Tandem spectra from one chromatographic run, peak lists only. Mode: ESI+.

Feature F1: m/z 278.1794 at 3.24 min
(107.0485, 28.1); (108.0442, 27.3); (114.1024, 18.8); (120.0805, 100.0); (124.0869, 56.5); (131.1287, 20.4); (156.0108, 29.0); (186.0329, 28.3); (204.0428, 22.7); (225.0906, 21.1)

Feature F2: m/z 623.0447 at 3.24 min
(351.9620, 5.9); (393.9706, 13.3); (413.9756, 13.5); (415.9721, 14.6); (455.9888, 14.0); (475.9966, 18.1); (477.9894, 29.8); (540.0067, 100.0); (541.0062, 8.9); (558.0175, 34.2)

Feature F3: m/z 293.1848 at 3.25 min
(72.0809, 60.5); (97.0755, 23.6); (107.0495, 100.0); (114.1022, 63.8); (131.1294, 76.5); (177.0579, 26.5); (214.1221, 37.0); (219.0637, 44.1); (223.0765, 31.1); (255.1025, 74.9)

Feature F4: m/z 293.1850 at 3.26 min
(72.0813, 53.2); (97.0760, 34.2); (107.0481, 58.5); (114.1019, 100.0); (131.1276, 58.1); (139.0388, 23.2); (214.1214, 31.5); (219.0665, 42.3); (223.0748, 22.1); (255.1003, 86.6)

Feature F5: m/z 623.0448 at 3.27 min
(353.9584, 7.0); (393.9687, 14.1); (413.9757, 11.2); (415.9697, 8.0); (455.9864, 10.5); (475.9926, 18.5); (477.9877, 31.3); (540.0065, 100.0); (541.0078, 9.5); (558.0155, 23.8)

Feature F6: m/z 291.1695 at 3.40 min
(72.0807, 44.9); (98.0594, 76.2); (114.1020, 90.6); (131.1290, 100.0); (157.1084, 91.0); (235.0761, 35.4); (263.0760, 26.0); (267.1026, 37.5); (277.0891, 26.8); (278.0589, 96.8)

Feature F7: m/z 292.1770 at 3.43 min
(72.0809, 26.9); (107.0490, 61.8); (114.1027, 39.9); (131.1290, 80.0); (157.1081, 20.6); (189.0537, 18.9); (213.1123, 12.6); (217.0501, 100.0); (235.0775, 14.5); (263.0692, 13.3)

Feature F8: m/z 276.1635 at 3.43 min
(72.0810, 18.3); (107.0489, 100.0); (114.1018, 30.4); (120.0798, 57.8); (131.1294, 45.3); (151.0878, 9.7); (157.1085, 7.9); (187.0389, 31.3); (247.0764, 13.0); (265.0851, 34.1)

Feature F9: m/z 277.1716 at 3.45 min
(72.0805, 34.4); (86.0956, 24.3); (107.0490, 100.0); (114.1030, 61.3); (120.0806, 70.6); (131.1290, 69.9); (157.1089, 16.1); (171.0435, 17.9); (187.0383, 41.9); (265.0870, 21.0)

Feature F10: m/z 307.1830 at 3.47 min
(70.0655, 11.0); (72.0812, 21.9); (114.1030, 33.1); (131.1285, 46.3); (137.0592, 100.0); (138.0632, 13.2); (217.0505, 35.2); (288.1241, 10.3); (293.0809, 9.3); (305.1534, 12.5)

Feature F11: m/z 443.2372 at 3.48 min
(72.0808, 41.1); (107.0498, 37.8); (114.1019, 71.1); (206.1175, 100.0); (225.0905, 69.4); (260.1273, 38.6); (337.1892, 35.6); (338.1744, 40.5); (366.1686, 51.4); (380.1979, 45.9)

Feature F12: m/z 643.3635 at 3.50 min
(120.0770, 69.6); (173.0908, 55.9); (195.1253, 56.9); (279.1342, 66.7); (582.0194, 56.9); (602.0326, 100.0); (622.0220, 100.0)

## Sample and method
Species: Homo sapiens
Instrument: maXis
Preparation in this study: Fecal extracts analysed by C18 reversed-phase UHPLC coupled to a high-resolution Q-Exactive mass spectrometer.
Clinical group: Crohn's disease
Material: feces
Data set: IBD Severity Part 2 Human Samples
